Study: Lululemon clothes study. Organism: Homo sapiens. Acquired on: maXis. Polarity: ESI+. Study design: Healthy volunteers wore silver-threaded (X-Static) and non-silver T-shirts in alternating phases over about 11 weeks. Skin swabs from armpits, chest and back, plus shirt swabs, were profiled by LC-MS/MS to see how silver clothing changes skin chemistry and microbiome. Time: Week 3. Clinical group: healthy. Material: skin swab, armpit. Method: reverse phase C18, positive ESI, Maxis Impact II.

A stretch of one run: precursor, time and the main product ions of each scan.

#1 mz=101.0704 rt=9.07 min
101.070 100

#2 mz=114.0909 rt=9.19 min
86.058 18
114.091 100

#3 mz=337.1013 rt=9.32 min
165.017 8
192.098 3
295.789 12
319.231 9
319.324 11
324.756 13
335.214 8
337.103 100

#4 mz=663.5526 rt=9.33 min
115.072 9
115.109 8
117.096 11
173.154 13
174.158 10
236.232 9
272.198 17
322.309 10
323.258 9
396.400 9
504.454 9
517.323 11
540.399 7
618.904 8
645.613 10
647.552 10
654.509 9
663.553 100

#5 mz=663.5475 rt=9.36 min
81.033 13
101.105 16
157.085 16
174.153 17
187.113 15
233.167 13
233.203 22
283.259 13
325.134 15
342.757 16
361.299 13
420.784 12
429.196 19
525.966 13
561.353 12
609.415 17
647.452 14
663.557 100

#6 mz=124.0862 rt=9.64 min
78.089 6
124.087 100

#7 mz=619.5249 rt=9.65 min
137.107 17
203.129 17
227.175 18
255.151 17
281.257 19
283.258 17
286.900 15
286.987 17
297.252 13
362.347 17
399.203 16
436.994 27
447.316 14
539.995 15
561.332 15
593.918 15
617.389 15
619.530 100

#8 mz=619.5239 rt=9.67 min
87.045 7
111.112 7
115.079 8
175.136 8
226.911 11
229.948 6
243.175 9
267.285 8
286.984 6
288.237 7
319.188 6
466.144 8
482.827 6
540.005 7
557.545 7
560.545 7
617.918 6
619.526 100

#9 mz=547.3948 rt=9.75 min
80.948 47
107.963 53
193.016 100
194.013 63
242.912 63
265.134 51
283.101 39
297.274 53
298.344 86
305.138 86
306.143 59
317.320 43
323.268 47
324.121 43
325.154 45
381.204 65
415.246 35
547.400 53

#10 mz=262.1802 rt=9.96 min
126.104 10
130.046 3
133.102 15
161.101 11
172.085 17
173.984 11
178.125 15
181.002 15
189.087 12
199.150 10
204.013 9
220.138 7
221.176 27
231.133 10
262.179 100

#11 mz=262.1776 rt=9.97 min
123.044 13
169.885 17
192.142 13
216.135 15
222.903 13
229.073 4
238.918 12
245.155 17
246.219 21
262.181 100

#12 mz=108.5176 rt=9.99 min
74.938 12
76.939 13
87.006 15
89.964 16
90.011 27
97.009 55
98.014 100
100.018 19
102.951 19
106.023 26
106.123 13

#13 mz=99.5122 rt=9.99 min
74.937 14
76.934 16
79.019 48
88.003 29
88.021 28
89.001 24
91.009 29
92.948 35
97.009 100
98.007 10
